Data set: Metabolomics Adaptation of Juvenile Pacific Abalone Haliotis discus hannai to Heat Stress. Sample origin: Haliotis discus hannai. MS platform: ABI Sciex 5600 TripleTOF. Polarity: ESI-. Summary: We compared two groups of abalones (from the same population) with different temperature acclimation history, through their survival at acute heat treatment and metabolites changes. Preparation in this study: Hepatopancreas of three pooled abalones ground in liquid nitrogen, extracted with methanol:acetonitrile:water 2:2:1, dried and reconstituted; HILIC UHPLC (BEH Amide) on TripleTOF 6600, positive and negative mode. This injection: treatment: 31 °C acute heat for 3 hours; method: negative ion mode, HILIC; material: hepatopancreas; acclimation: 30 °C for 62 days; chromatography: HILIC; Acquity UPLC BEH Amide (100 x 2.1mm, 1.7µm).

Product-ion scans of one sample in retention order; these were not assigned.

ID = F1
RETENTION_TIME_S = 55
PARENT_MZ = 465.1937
78.919:100
80.919:3
END

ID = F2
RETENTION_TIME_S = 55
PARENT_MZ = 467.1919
78.919:5
80.918:100
END

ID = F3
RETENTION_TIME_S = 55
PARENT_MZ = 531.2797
78.918:100
80.914:8
468.942:4
487.245:4
END

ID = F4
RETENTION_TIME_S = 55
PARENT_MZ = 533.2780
78.919:16
79.954:3
80.915:100
119.978:3
435.176:3
489.254:3
END

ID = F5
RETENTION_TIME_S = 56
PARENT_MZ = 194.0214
41.999:15
79.956:100
80.964:40
86.023:17
106.981:23
121.987:5
124.007:97
END

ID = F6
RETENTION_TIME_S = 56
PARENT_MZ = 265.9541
41.999:3
42.998:3
78.916:17
79.955:20
80.918:14
81.944:3
92.063:7
94.979:7
96.964:3
106.984:3
119.975:100
121.981:3
122.973:14
136.002:3
158.053:3
184.001:3
END

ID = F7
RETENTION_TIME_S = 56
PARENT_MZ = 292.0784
41.998:18
61.987:9
78.921:9
79.959:18
80.963:37
82.105:8
94.983:18
96.961:18
98.935:8
106.981:37
119.976:18
122.978:9
124.005:28
125.018:8
126.004:8
141.071:8
143.036:8
148.034:8
150.032:9
152.015:8
155.987:8
167.981:8
170.104:8
184.079:37
193.028:8
194.015:100
199.942:8
211.967:8
218.049:9
228.105:9
248.049:9
260.045:8
264.097:8
265.057:8
290.141:8
END

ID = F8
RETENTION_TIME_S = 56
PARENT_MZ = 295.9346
42.000:3
61.987:3
78.915:12
79.957:12
80.966:16
86.023:6
106.987:3
117.065:3
121.990:9
124.010:37
133.980:3
150.017:3
160.079:6
161.062:3
168.029:3
170.066:3
188.070:16
194.009:100
216.033:6
225.012:3
226.065:3
268.069:3
278.047:6
292.078:3
END

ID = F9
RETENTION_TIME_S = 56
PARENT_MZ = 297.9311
78.919:24
79.957:5
80.964:10
106.978:10
124.007:13
153.981:5
194.013:100
196.011:10
END

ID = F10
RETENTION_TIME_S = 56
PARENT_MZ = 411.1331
78.916:100
80.919:39
96.963:5
119.973:8
122.976:5
194.009:34
248.968:11
269.186:5
275.166:5
303.008:5
303.892:5
313.190:5
382.898:11
END

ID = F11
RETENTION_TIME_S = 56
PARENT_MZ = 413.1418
78.918:83
79.956:5
80.916:100
119.973:5
124.001:4
194.013:9
195.999:4
311.164:4
315.188:5
END

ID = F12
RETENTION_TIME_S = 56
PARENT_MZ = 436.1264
80.915:100
162.836:25
END

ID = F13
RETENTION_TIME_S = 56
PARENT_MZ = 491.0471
65.013:6
78.919:19
80.919:25
112.980:13
119.979:6
122.973:13
163.004:6
177.015:6
194.004:6
203.000:13
205.017:19
217.017:13
224.888:6
227.994:6
229.027:6
243.028:13
245.004:6
256.007:31
259.026:13
273.924:13
282.010:13
283.002:6
285.001:6
296.993:6
307.082:6
329.036:6
356.031:6
357.018:6
367.214:6
373.035:13
401.039:19
429.017:100
436.269:13
445.022:13
447.031:19
473.019:19
END

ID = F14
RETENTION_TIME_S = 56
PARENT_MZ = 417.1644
78.918:28
79.955:5
80.915:100
96.963:3
119.973:7
121.978:3
124.007:3
136.008:3
194.009:3
281.248:5
319.883:3
END

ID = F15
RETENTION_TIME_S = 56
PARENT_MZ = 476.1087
78.919:17
79.959:6
80.914:9
94.980:4
96.959:10
119.975:20
120.971:6
122.973:100
158.845:6
182.817:4
192.008:6
234.060:4
241.000:69
283.260:36
372.107:4
396.107:6
419.247:4
END

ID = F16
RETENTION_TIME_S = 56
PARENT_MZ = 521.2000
61.990:4
78.919:29
79.957:3
80.916:100
88.960:3
119.976:8
120.977:4
122.978:15
124.016:4
167.974:4
184.823:4
194.007:8
240.997:4
328.221:4
359.103:3
375.060:3
377.205:3
383.222:3
385.252:3
389.138:3
391.147:3
392.920:3
396.972:4
397.104:3
397.294:4
398.859:3
403.184:3
412.878:3
414.012:3
417.201:3
439.219:4
476.068:4
476.277:4
477.302:4
494.243:4
521.194:8
END

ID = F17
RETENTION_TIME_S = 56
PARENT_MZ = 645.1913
78.919:72
80.915:100
91.055:8
99.006:8
100.021:8
119.976:27
122.975:18
153.982:8
155.036:8
164.032:8
166.970:8
168.040:8
179.995:8
194.019:18
322.853:9
449.194:9
450.112:9
459.203:18
467.078:8
475.256:8
478.936:8
485.219:8
487.223:9
491.239:8
492.227:8
494.237:8
496.020:8
503.184:9
519.233:9
521.252:9
527.188:9
547.209:9
563.219:27
564.951:9
565.238:18
627.058:9
END

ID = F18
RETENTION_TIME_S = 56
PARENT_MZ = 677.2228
78.918:54
79.957:11
80.916:100
119.978:11
122.968:13
189.211:11
191.005:11
194.011:13
199.932:11
221.876:11
222.056:11
242.930:27
265.927:13
294.131:13
295.134:27
296.127:27
373.757:13
423.181:13
460.134:13
499.230:11
501.200:11
503.206:11
507.227:13
519.239:13
533.262:27
535.244:13
539.283:11
541.301:11
551.237:11
559.231:13
562.225:13
577.239:13
579.226:13
580.241:27
595.255:13
597.232:40
END

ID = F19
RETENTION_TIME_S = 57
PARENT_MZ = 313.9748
78.919:13
79.959:10
80.918:26
86.026:3
96.959:16
109.951:7
112.034:3
119.973:16
121.969:3
122.976:3
124.009:19
151.968:3
187.017:3
189.006:3
194.014:100
196.007:7
206.081:7
212.018:3
END

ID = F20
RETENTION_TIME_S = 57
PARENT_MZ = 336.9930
78.920:31
79.956:24
80.919:14
119.978:100
122.973:5
124.004:8
164.038:5
194.012:49
199.134:8
229.093:5
279.207:5
319.218:44
END

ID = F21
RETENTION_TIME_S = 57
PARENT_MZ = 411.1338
78.918:93
80.917:50
194.012:100
248.971:5
313.176:4
382.901:6
END

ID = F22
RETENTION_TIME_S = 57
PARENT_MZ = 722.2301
78.919:20
80.915:100
119.975:10
122.978:15
153.002:5
194.010:15
255.234:75
256.239:58
259.977:5
339.146:5
393.037:5
402.124:5
426.199:5
465.267:5
466.271:10
490.210:5
510.112:4
512.744:4
518.222:5
521.092:4
525.780:4
526.209:4
526.786:4
527.770:4
528.203:4
536.253:15
562.246:5
563.206:5
580.259:10
598.250:10
640.065:5
640.279:25
642.165:5
642.275:10
675.564:5
720.246:10
END

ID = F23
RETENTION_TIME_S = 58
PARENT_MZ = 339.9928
78.918:6
79.957:10
80.917:8
94.979:6
122.973:53
124.007:9
194.012:100
END

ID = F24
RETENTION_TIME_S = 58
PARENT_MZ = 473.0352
78.919:13
79.956:13
80.917:15
119.976:100
122.978:8
153.977:6
177.863:8
194.012:10
217.011:4
255.232:4
256.000:6
276.826:4
429.027:10
END

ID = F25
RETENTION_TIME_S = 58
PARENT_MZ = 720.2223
78.918:100
80.918:10
119.981:5
122.978:15
124.001:5
153.977:10
194.010:5
262.929:5
274.828:5
276.826:5
280.121:5
281.131:15
402.121:5
472.711:5
497.201:4
502.986:5
507.228:4
508.238:4
517.055:4
518.260:5
523.308:4
524.267:4
536.302:5
537.236:5
560.199:5
562.240:5
563.200:5
576.615:5
578.257:5
580.266:10
596.199:5
618.373:5
620.261:5
638.232:5
638.385:5
640.257:15
END

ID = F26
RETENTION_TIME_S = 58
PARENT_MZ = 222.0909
78.041:7
78.919:13
79.956:100
80.966:17
81.959:3
96.957:3
99.927:7
106.981:21
119.975:75
124.008:7
125.010:3
156.096:7
158.125:3
195.019:3
END

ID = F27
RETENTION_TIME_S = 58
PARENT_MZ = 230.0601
42.000:3
61.989:3
77.040:7
78.915:7
79.956:84
80.918:14
94.032:3
95.957:3
96.957:7
105.032:14
106.042:60
107.048:17
108.022:7
119.978:3
121.019:3
122.027:3
122.976:7
124.004:3
148.986:7
150.089:100
171.986:3
172.987:3
190.023:3
214.011:3
END

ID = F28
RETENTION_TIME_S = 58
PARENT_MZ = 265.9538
42.002:3
61.987:3
78.918:37
79.959:27
80.914:7
89.967:3
94.979:3
96.961:7
98.023:7
106.047:3
119.973:100
122.973:40
124.012:3
129.048:3
150.089:7
158.072:3
162.008:3
222.098:3
END

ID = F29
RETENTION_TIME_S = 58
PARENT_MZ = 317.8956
41.998:9
78.919:5
79.956:21
80.916:5
94.982:9
106.980:3
119.976:3
122.975:82
124.005:19
194.011:100
END

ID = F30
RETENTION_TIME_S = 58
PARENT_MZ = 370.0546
78.920:100
79.959:50
80.962:50
86.022:21
94.983:21
106.986:25
108.042:21
116.048:25
119.973:75
122.975:100
124.002:25
147.835:21
148.039:21
150.099:21
158.847:50
162.026:21
163.012:21
175.873:100
180.852:21
194.015:75
206.012:25
209.037:21
214.999:21
216.066:21
218.016:21
254.110:21
257.053:21
258.057:21
260.054:25
261.089:21
266.032:25
270.052:21
274.039:21
284.017:21
288.077:21
290.060:25
END
